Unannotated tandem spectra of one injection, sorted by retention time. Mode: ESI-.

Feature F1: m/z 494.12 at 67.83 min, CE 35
strong (>30%): 455.33 456.27 457.27 458.35
medium (5-30%): 447.18 448.02 475.75
weak (<5%): 398.04 472.20

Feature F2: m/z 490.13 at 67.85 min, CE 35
strong (>30%): 454.23
weak (<5%): 443.63

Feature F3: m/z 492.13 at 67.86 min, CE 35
strong (>30%): 454.32 455.42 456.32
medium (5-30%): 445.27 446.26

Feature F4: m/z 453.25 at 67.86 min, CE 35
strong (>30%): 407.38
medium (5-30%): 417.19 434.97
weak (<5%): 285.11 384.85 408.34 409.05

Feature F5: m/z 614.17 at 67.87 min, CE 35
strong (>30%): 283.06 389.89 392.31 423.13 522.01 545.87 567.76 568.38 593.48 595.73
medium (5-30%): 259.33 347.59 502.83 510.24 518.14 523.00 526.49 536.16 546.94 550.24 576.32 577.94 579.90 596.45

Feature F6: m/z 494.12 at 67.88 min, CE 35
strong (>30%): 456.28 457.21 458.35
medium (5-30%): 447.51 448.40 455.23 471.07 475.54
weak (<5%): 249.12 385.45 401.46 474.17

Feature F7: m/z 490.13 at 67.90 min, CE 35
strong (>30%): 454.27
weak (<5%): 444.28

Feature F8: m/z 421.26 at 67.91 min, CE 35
strong (>30%): 357.38 374.93
medium (5-30%): 231.18 257.23 283.44 321.59 325.25 339.40 343.17 353.40 354.97 376.77 377.47 379.05 386.03 392.98 403.15
weak (<5%): 166.94 327.29 329.34 375.79 405.12

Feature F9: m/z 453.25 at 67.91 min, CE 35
strong (>30%): 407.41
medium (5-30%): 435.08
weak (<5%): 200.84 306.95 355.48 385.27

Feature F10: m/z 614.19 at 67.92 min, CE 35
strong (>30%): 542.58 570.58 578.07 596.17
medium (5-30%): 387.27 463.18 472.56 500.08 545.88 550.11 552.70 555.92 558.59 567.69 578.98 593.52 594.34 595.02 596.98
weak (<5%): 211.85 508.55 597.73

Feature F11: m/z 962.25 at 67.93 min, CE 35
strong (>30%): 825.82 882.69 915.23 942.45
medium (5-30%): 938.80 947.90

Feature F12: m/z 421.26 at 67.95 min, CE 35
strong (>30%): 357.31 375.13
medium (5-30%): 248.75 261.04 325.37 339.36 341.22 377.23 386.26 393.21 403.23 405.04
weak (<5%): 229.29 293.19 404.37

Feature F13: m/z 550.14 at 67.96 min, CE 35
strong (>30%): 219.90 454.22
medium (5-30%): 201.88 514.38 532.03
weak (<5%): 522.32

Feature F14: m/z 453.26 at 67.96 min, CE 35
strong (>30%): 407.37
medium (5-30%): 435.11
weak (<5%): 200.99 444.70

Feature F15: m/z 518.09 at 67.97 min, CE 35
strong (>30%): 482.25
medium (5-30%): 439.24 446.20 454.23 456.56 473.43 474.35 480.26 499.95 508.75
weak (<5%): 455.39 472.23 475.02

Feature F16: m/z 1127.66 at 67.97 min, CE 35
strong (>30%): 841.95 1108.81

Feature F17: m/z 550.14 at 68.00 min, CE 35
strong (>30%): 219.82 454.32
medium (5-30%): 201.89 453.69 504.26 514.19 514.83 531.42 532.13
weak (<5%): 455.85 478.13 523.98

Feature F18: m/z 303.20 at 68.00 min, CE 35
strong (>30%): 285.23

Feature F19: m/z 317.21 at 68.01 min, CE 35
strong (>30%): 299.27
weak (<5%): 255.23 271.00 301.27

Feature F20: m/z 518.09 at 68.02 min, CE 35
strong (>30%): 482.11
medium (5-30%): 434.01 446.32 454.36 455.37 472.44 480.85 487.25 500.06
weak (<5%): 433.06 458.39 471.59 476.46 479.95 482.78 513.03

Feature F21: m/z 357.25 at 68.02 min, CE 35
strong (>30%): 339.35
medium (5-30%): 243.34 311.05 313.09 323.33 341.30
weak (<5%): 285.28 288.97 315.32

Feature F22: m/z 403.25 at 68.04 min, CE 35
strong (>30%): 339.32 357.29
medium (5-30%): 205.24 289.06 359.16 385.37
weak (<5%): 233.07 247.06 261.18 359.77 387.17 394.96 403.21

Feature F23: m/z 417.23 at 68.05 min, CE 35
strong (>30%): 353.31 371.04
medium (5-30%): 255.22 301.03 333.35 335.25 348.98 373.94 379.26 381.17 398.74 410.98
weak (<5%): 173.23 280.71 389.08 417.16

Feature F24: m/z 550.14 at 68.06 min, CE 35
strong (>30%): 221.90 456.28
medium (5-30%): 203.80 219.81 452.13 455.32 498.39 506.15 507.16 514.18 516.37 534.35
weak (<5%): 207.22 329.84 454.46 479.48 483.59 484.82 494.19

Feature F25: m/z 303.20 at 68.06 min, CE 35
strong (>30%): 285.23
weak (<5%): 287.37

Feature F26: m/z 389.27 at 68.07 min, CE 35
strong (>30%): 371.28
medium (5-30%): 261.50 327.36 339.41 343.23 353.26 372.46
weak (<5%): 173.08 201.14 219.05 233.33 247.23 271.23 281.00 293.01 301.58 315.04 347.10 366.69

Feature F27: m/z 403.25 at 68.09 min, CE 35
strong (>30%): 339.37 356.68 357.33 385.13
medium (5-30%): 174.93 307.13 369.28 387.50
weak (<5%): 171.10 305.36 309.14 324.23 334.73 358.14

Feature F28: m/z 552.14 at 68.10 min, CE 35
strong (>30%): 221.92 456.24
medium (5-30%): 203.75 221.06 389.29 454.25 460.36 466.07 506.06 507.38 514.29 516.15 544.01
weak (<5%): 219.92 406.37 476.15 497.16 524.14

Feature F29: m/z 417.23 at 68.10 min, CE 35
strong (>30%): 353.26 371.23 399.13
medium (5-30%): 207.21 214.87 335.33 343.04 343.82 345.42 370.18 380.20 381.17 383.51
weak (<5%): 175.22 203.17 287.08 331.27 372.50 374.78 389.17

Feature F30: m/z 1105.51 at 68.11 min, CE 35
strong (>30%): 892.68 893.34 966.83 991.47 1036.97 1086.12 1091.38
medium (5-30%): 1047.81 1068.60

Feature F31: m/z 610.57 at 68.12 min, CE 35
strong (>30%): 425.88 486.10 513.82 521.92 542.15 566.16 574.32 593.04 610.70
medium (5-30%): 220.03 221.90 265.97 371.19 390.95 453.73 474.22 476.35 478.70 515.12 518.39 542.90 547.19 548.30 564.04 564.81 565.44

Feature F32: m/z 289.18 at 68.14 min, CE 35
strong (>30%): 271.28

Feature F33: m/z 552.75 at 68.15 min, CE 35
strong (>30%): 221.88 456.26
medium (5-30%): 203.87 219.91 222.91 354.03 433.14 457.29 484.39 485.02 506.23 507.27 515.48 516.32 517.30 534.02 534.86
weak (<5%): 246.04 454.21 480.19 486.30 509.47 514.29 525.40

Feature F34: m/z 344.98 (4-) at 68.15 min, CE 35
strong (>30%): 280.97 327.37
medium (5-30%): 283.32 300.82 309.36 326.59
weak (<5%): 267.30 299.33 306.99

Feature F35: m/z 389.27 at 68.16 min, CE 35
strong (>30%): 371.35
medium (5-30%): 171.05 261.27 275.25 289.44 293.26 327.38 339.20 343.21 345.42 353.50 372.42 373.47
weak (<5%): 129.29 205.04 233.13 247.32 357.06

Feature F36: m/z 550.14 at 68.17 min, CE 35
strong (>30%): 201.95 219.87 221.04 454.31 455.29 505.07 515.28 532.79 533.79
medium (5-30%): 297.02 313.58 432.01 443.18 464.69 483.02 506.84 513.05 514.27 524.87
weak (<5%): 202.85 300.14 350.72 385.30

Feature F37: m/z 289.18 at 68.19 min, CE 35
strong (>30%): 271.24

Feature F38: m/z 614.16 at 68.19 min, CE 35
strong (>30%): 567.77 569.81 570.44 595.89
medium (5-30%): 193.14 194.93 518.18 525.64 540.78 542.36 546.48 548.27 550.38 553.28 557.39 578.24 597.36 605.79 611.87
weak (<5%): 255.69 344.65 533.12 559.31

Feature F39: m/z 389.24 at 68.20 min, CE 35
strong (>30%): 371.34
medium (5-30%): 247.25 289.32 321.01 325.40 343.37 353.40 372.17 373.30
weak (<5%): 191.30 201.10 227.45 257.26 315.33 335.18

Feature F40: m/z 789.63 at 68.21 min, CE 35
strong (>30%): 371.34 439.32 458.75 459.48 565.31 603.49 631.23 681.87 693.03 704.36 723.02 745.21 748.65 770.92
medium (5-30%): 644.63 731.31 742.79 771.92 780.98

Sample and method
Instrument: LTQ-FT (Thermo Fisher Scientific)
This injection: a blank or control run
Title: LC-MS analysis of parsley
